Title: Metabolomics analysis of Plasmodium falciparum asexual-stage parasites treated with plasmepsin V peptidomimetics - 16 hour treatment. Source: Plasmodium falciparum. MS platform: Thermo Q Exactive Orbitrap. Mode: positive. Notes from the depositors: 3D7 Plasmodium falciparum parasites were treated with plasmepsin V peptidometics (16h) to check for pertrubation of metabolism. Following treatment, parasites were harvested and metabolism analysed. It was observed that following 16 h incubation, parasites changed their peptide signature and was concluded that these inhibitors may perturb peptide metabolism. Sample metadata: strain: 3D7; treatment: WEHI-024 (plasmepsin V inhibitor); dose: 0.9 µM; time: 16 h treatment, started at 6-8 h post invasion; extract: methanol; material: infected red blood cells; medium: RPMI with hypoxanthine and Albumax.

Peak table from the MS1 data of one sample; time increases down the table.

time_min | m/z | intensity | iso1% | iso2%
11.03 | 906.773 | 4.8e4 | - | -
11.03 | 227.137 | 4.4e4 | - | -
11.05 | 245.186 | 1.0e5 | - | -
11.05 | 747.828 | 9.3e4 | - | -
11.05 | 1136.739 | 7.8e4 | - | -
11.05 | 822.792 | 6.4e4 | - | -
11.05 | 466.844 | 5.7e4 | - | -
11.05 | 698.791 | 3.7e4 | - | -
11.05 | 581.836 | 3.5e4 | - | -
11.05 | 227.212 | 3.3e4 | - | -
11.06 | 526.883 | 2.6e5 | - | -
11.06 | 789.819 | 1.1e5 | - | -
11.06 | 590.855 | 9.1e4 | - | -
11.06 | 151.096 | 7.5e4 | - | -
11.06 | 517.865 | 4.5e4 | - | -
11.06 | 633.202 | 4.2e4 | - | -
11.06 | 759.320 | 3.5e4 | - | -
11.08 | 464.882 | 1.9e5 | - | -
11.08 | 402.882 | 1.7e5 | - | -
11.08 | 552.810 | 1.2e5 | - | -
11.08 | 705.836 | 1.0e5 | - | -
11.08 | 579.864 | 9.8e4 | - | -
11.08 | 831.809 | 7.6e4 | - | -
11.08 | 537.874 | 7.2e4 | - | -
11.08 | 559.856 | 7.1e4 | - | -
11.08 | 495.882 | 5.0e4 | - | -
11.08 | 212.176 | 4.4e4 | - | -
11.08 | 979.763 | 4.4e4 | - | -
11.08 | 475.873 | 4.3e4 | - | -
11.09 | 632.846 | 2.2e5 | - | -
11.09 | 663.847 | 1.2e5 | - | -
11.09 | 643.837 | 7.6e4 | - | -
11.09 | 212.936 | 7.0e4 | - | -
11.09 | 236.072 | 6.7e4 | - | -
11.09 | 506.873 | 6.6e4 | - | -
11.09 | 130.966 | 5.5e4 | - | -
11.09 | 915.792 | 5.3e4 | - | -
11.09 | 957.782 | 5.0e4 | - | -
11.09 | 612.836 | 4.6e4 | - | -
11.09 | 614.808 | 4.3e4 | - | -
11.09 | 160.181 | 4.0e4 | - | -
11.11 | 167.034 | 3.5e4 | - | -
11.11 | 299.712 | 3.1e4 | - | -
11.13 | 508.846 | 7.5e4 | - | -
11.13 | 676.807 | 5.7e4 | - | -
11.13 | 497.336 | 5.1e4 | - | -
11.13 | 221.092 | 3.9e4 | - | -
11.14 | 172.040 | 2.2e5 | - | -
11.14 | 380.874 | 2.1e5 | - | -
11.14 | 161.096 | 1.4e5 | - | -
11.14 | 694.846 | 1.2e5 | - | -
11.14 | 413.859 | 8.6e4 | - | -
11.14 | 112.087 | 5.6e4 | - | -
11.14 | 183.065 | 5.0e4 | - | -
11.14 | 498.401 | 4.5e4 | - | -
11.14 | 166.975 | 4.4e4 | - | -
11.14 | 163.075 | 4.2e4 | - | -
11.16 | 104.053 | 2.1e5 | - | -
11.16 | 162.112 | 1.7e5 | - | -
11.16 | 251.164 | 8.3e4 | - | -
11.16 | 300.203 | 8.2e4 | - | -
11.16 | 148.039 | 5.4e4 | - | -
11.16 | 212.068 | 5.1e4 | - | -
11.16 | 895.782 | 5.0e4 | - | -
11.16 | 102.055 | 3.8e4 | - | -
11.16 | 405.951 | 3.8e4 | - | -
11.17 | 138.055 | 9.9e4 | - | -
11.17 | 813.682 | 5.9e4 | - | -
11.17 | 299.986 | 5.8e4 | - | -
11.17 | 765.222 | 5.1e4 | - | -
11.17 | 619.183 | 4.5e4 | - | -
11.19 | 174.112 | 6.3e4 | - | -
11.19 | 212.134 | 6.0e4 | - | -
11.19 | 340.191 | 5.2e4 | - | -
11.19 | 150.080 | 4.0e4 | - | -
11.21 | 791.355 | 5.8e4 | - | -
11.21 | 194.022 | 5.7e4 | - | -
11.21 | 234.015 | 5.3e4 | - | -
11.21 | 152.062 | 5.0e4 | - | -
11.21 | 811.800 | 5.0e4 | - | -
11.24 | 189.074 | 7.4e4 | - | -
11.24 | 158.154 | 5.8e4 | - | -
11.25 | 234.096 | 2.5e5 | 14 | -
11.25 | 186.112 | 1.5e5 | - | -
11.25 | 122.081 | 7.3e4 | - | -
11.25 | 249.061 | 4.4e4 | - | -
11.27 | 227.079 | 2.3e5 | 10 | -
11.27 | 135.027 | 3.4e4 | - | -
11.30 | 853.790 | 4.9e4 | - | -
11.30 | 412.796 | 4.8e4 | - | -
11.32 | 230.247 | 1.3e5 | - | -
11.32 | 674.836 | 1.2e5 | - | -
11.32 | 272.233 | 3.9e4 | - | -
11.33 | 716.828 | 2.2e5 | - | -
11.33 | 486.867 | 1.2e5 | - | -
11.33 | 155.054 | 7.4e4 | - | -
11.33 | 873.800 | 7.0e4 | - | -
11.33 | 256.079 | 6.3e4 | - | -
11.33 | 236.180 | 4.9e4 | - | -
11.35 | 133.072 | 9.2e4 | - | -
